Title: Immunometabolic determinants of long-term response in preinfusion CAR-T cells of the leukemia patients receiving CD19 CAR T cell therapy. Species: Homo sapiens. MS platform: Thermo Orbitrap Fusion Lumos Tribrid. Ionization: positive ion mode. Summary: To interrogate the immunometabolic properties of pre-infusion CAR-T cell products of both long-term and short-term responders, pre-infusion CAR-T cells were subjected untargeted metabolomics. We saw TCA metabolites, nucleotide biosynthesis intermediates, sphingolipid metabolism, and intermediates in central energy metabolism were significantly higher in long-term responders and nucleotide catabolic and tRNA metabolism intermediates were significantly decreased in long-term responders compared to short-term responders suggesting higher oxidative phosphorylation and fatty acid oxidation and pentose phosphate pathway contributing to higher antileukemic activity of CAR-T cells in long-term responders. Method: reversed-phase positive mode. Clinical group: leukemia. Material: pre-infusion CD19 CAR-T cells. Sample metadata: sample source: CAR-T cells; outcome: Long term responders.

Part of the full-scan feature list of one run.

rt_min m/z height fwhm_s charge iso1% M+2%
0.73 163.9402 5.0e5 48 - - -
0.73 131.0522 4.1e5 3 - - -
0.74 132.9979 9.9e5 2 - - -
0.74 389.1118 4.8e5 45 - - -
0.74 120.0556 2.0e5 38 - - -
0.76 102.9702 9.5e5 3 - - -
0.76 107.0007 8.5e5 2 - - -
0.76 115.0865 5.6e5 9 - - -
0.76 229.0016 4.2e5 43 - - -
0.76 207.9854 2.0e5 6 - - -
0.76 195.1227 1.9e5 40 - - -
0.76 146.1653 1.8e5 9 - - -
0.77 100.0243 7.4e5 3 - - -
0.77 116.9661 5.3e5 48 - - -
0.77 139.0501 4.4e5 8 - - -
0.77 145.1336 2.7e5 46 - - -
0.77 201.1234 2.4e5 47 - - -
0.77 245.2296 1.3e6 42 - - -
0.77 224.0634 1.3e6 48 1 10 -
0.77 127.0390 7.2e5 8 - - -
0.77 170.0298 3.0e5 6 - - -
0.77 123.0403 2.7e5 6 - - -
0.77 131.0200 2.0e5 5 - - -
0.77 202.0880 1.8e5 6 - - -
0.77 161.0294 1.5e5 6 - - -
0.78 225.0607 1.0e6 44 - - -
0.78 227.2191 5.9e5 39 - - -
0.78 178.2860 3.5e5 2 - - -
0.78 243.9970 2.9e5 5 - - -
0.78 261.0054 2.3e5 4 - - -
0.78 102.0219 2.2e5 6 - - -
0.78 159.0138 2.1e5 6 - - -
0.78 225.9867 2.0e5 6 - - -
0.78 171.0138 2.0e5 7 - - -
0.78 179.9908 1.9e5 5 - - -
0.79 216.9506 1.0e6 6 1 13 18
0.79 100.0243 1.0e6 4 - - -
0.79 241.9997 8.2e5 6 - - -
0.79 220.9812 5.0e5 6 - - -
0.79 132.0141 4.9e5 6 - - -
0.79 184.9696 4.1e5 6 - - -
0.79 239.9667 3.0e5 6 - - -
0.79 115.0114 2.7e5 6 - - -
0.79 174.0247 2.1e5 5 - - -
0.79 149.9529 2.0e5 6 - - -
0.79 208.9549 2.0e5 5 - - -
0.79 158.0298 1.7e5 3 - - -
0.79 255.9390 1.7e5 5 - - -
0.79 232.9230 1.5e5 6 - - -
0.80 156.0142 1.5e6 6 1 11 20
0.80 118.0862 1.4e6 4 - - -
0.80 102.9703 1.3e6 5 - - -
0.80 143.9969 1.1e6 7 - - -
0.80 152.0360 7.9e5 7 - - -
0.80 142.0349 6.8e5 7 - - -
0.80 169.0458 4.1e5 6 - - -
0.80 147.0139 3.9e5 6 - - -
0.80 120.9808 3.7e5 6 - - -
0.80 148.9761 3.0e5 6 - - -
0.81 130.0079 8.9e5 5 - - -
0.81 113.0345 8.1e5 5 - - -
0.81 133.9989 6.1e5 6 - - -
0.81 114.9875 5.6e5 6 - - -
0.81 219.9846 4.9e5 5 - - -
0.81 147.0251 4.2e5 6 - - -
0.81 234.9613 2.9e5 5 - - -
0.81 123.0138 2.9e5 6 - - -
0.81 124.0244 2.9e5 6 - - -
0.81 243.0008 2.9e5 5 - - -
0.81 119.0189 2.8e5 5 - - -
0.81 134.9868 2.7e5 4 - - -
0.81 114.0035 2.6e5 6 - - -
0.81 249.9257 2.2e5 5 - - -
0.81 242.9475 1.7e5 5 - - -
0.81 288.9555 1.7e5 4 - - -
0.81 101.0251 1.5e5 5 - - -
0.81 176.0134 1.5e5 4 - - -
0.82 158.0028 1.2e6 6 - - -
0.82 223.9891 8.1e5 6 1 21 -
0.82 519.1388 7.8e5 50 - - -
0.82 182.9025 5.7e5 5 - - -
0.82 120.0236 3.9e5 8 - - -
0.82 286.9585 3.5e5 6 - - -
0.82 106.9919 3.1e5 5 - - -
0.82 102.0130 2.4e5 4 - - -
0.82 192.9774 2.2e5 4 - - -
0.82 130.0861 2.0e5 4 - - -
0.82 192.9846 1.6e5 5 - - -
0.82 155.0302 1.6e5 6 - - -
0.82 215.9934 1.6e5 3 - - -
0.83 504.1083 2.2e5 6 - - -
0.84 318.9376 9.5e5 2 - - -
0.84 250.9499 4.4e5 2 - - -
0.84 266.9276 3.4e5 2 - - -
0.84 268.9606 3.3e5 2 - - -
0.86 356.9091 1.3e6 3 - - -
0.86 696.8463 1.2e6 3 - - -
0.86 220.9346 1.1e6 3 - - -
0.86 560.8713 1.1e6 3 - - -
0.86 964.3170 7.6e5 2 - - -
